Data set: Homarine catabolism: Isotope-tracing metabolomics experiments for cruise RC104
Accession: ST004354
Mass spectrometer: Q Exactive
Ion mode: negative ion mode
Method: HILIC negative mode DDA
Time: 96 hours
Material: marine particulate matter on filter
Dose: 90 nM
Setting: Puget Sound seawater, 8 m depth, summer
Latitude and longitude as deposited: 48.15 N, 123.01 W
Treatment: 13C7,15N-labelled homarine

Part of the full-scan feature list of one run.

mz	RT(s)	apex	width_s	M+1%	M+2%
106.0158	1430	6.7e4	9	-	-
120.0317	1430	3.4e4	18	-	-
149.0821	1430	3.3e4	8	-	-
198.9553	1430	2.5e4	8	-	-
61.0361	1431	1.1e5	6	-	-
164.0648	1431	6.2e4	55	-	-
61.0256	1431	3.4e4	15	-	-
89.0343	1431	3.2e4	12	-	-
162.0411	1431	3.1e4	22	-	-
127.0387	1431	2.6e4	8	-	-
106.0329	1431	2.5e4	17	-	-
108.0442	1432	8.7e4	72	-	-
146.0542	1432	5.5e4	16	-	-
184.0620	1432	5.4e4	26	-	-
201.0411	1432	3.3e4	17	-	-
153.0771	1432	2.9e4	6	-	-
208.9491	1432	2.2e4	8	-	-
152.0341	1433	4.8e4	18	-	-
246.0992	1433	4.7e4	32	-	-
119.0476	1433	4.0e4	44	-	-
128.0534	1433	3.4e4	10	-	-
204.0408	1433	3.0e4	6	-	-
192.0883	1433	2.8e4	22	-	-
173.0558	1434	3.6e4	12	-	-
247.0832	1434	3.0e4	8	-	-
123.0663	1434	2.8e4	7	-	-
111.9877	1435	4.7e4	46	-	-
142.0134	1435	4.4e4	28	-	-
151.0695	1435	4.0e4	35	-	-
211.2788	1435	4.0e4	21	-	-
234.0990	1435	3.4e4	37	-	-
237.0989	1435	2.3e4	7	-	-
190.0806	1435	2.0e4	7	-	-
106.0157	1436	8.2e4	4	-	-
131.0449	1436	6.6e4	25	-	-
106.0477	1436	5.0e4	35	-	-
132.0304	1436	4.2e4	16	-	-
140.0534	1436	3.6e4	39	-	-
139.0330	1436	2.8e4	15	-	-
120.9710	1437	7.2e4	11	-	-
89.9795	1437	7.2e4	29	-	-
134.9599	1437	6.5e4	21	-	-
131.9902	1437	5.4e4	34	-	-
156.0556	1437	4.5e4	53	-	-
99.9879	1437	4.3e4	41	-	-
113.0231	1437	3.5e4	47	-	-
61.0028	1437	2.6e4	26	-	-
123.6617	1437	2.3e4	11	-	-
212.0545	1438	8.3e4	7	-	-
175.0251	1438	4.4e4	22	-	-
105.0180	1438	2.9e4	7	-	-
61.0068	1438	2.8e4	9	-	-
196.0356	1439	4.5e4	23	-	-
67.0005	1439	4.0e4	16	-	-
162.0491	1439	3.3e4	17	-	-
147.0384	1439	3.2e4	11	-	-
192.0518	1439	3.2e4	15	-	-
258.0992	1439	2.7e4	11	-	-
172.9759	1440	9.8e4	15	-	-
106.0158	1440	7.9e4	6	-	-
230.1041	1440	4.3e4	39	-	-
158.0460	1440	4.3e4	7	-	-
63.9994	1440	4.1e4	29	-	-
212.1317	1440	2.9e4	20	-	-
125.0537	1441	5.9e4	7	-	-
133.0588	1441	5.8e4	55	-	-
126.0660	1441	5.6e4	38	-	-
182.0272	1441	4.0e4	26	-	-
129.0657	1441	3.9e4	28	-	-
150.0491	1441	3.1e4	35	-	-
109.9983	1441	2.8e4	17	-	-
119.0431	1443	4.4e4	25	-	-
195.0879	1443	4.3e4	30	-	-
83.0189	1443	3.7e4	21	-	-
143.0702	1443	3.5e4	16	-	-
188.0650	1443	3.3e4	11	-	-
115.0055	1443	3.3e4	6	-	-
216.0521	1443	3.0e4	15	-	-
151.0375	1443	2.9e4	14	-	-
238.9481	1443	3.9e4	16	-	-
174.9735	1443	2.9e4	10	-	-
109.0467	1443	2.0e4	12	-	-
212.0939	1444	7.2e4	9	-	-
142.0399	1444	6.7e4	74	-	-
83.0286	1444	3.5e4	38	-	-
224.0673	1444	3.4e4	7	-	-
167.0645	1444	3.3e4	33	-	-
96.9761	1444	2.7e4	4	-	-
68.9969	1444	2.3e4	9	-	-
235.0831	1445	5.3e4	55	-	-
210.0513	1445	5.1e4	47	-	-
236.0784	1447	4.5e4	40	-	-
158.0559	1447	4.2e4	10	-	-
121.9983	1447	3.4e4	25	-	-
125.0456	1448	4.3e4	47	-	-
193.0359	1448	4.0e4	54	-	-
131.0239	1448	3.8e4	13	-	-
194.0675	1448	3.7e4	19	-	-
260.0787	1448	3.6e4	15	-	-
239.0780	1448	3.6e4	9	-	-
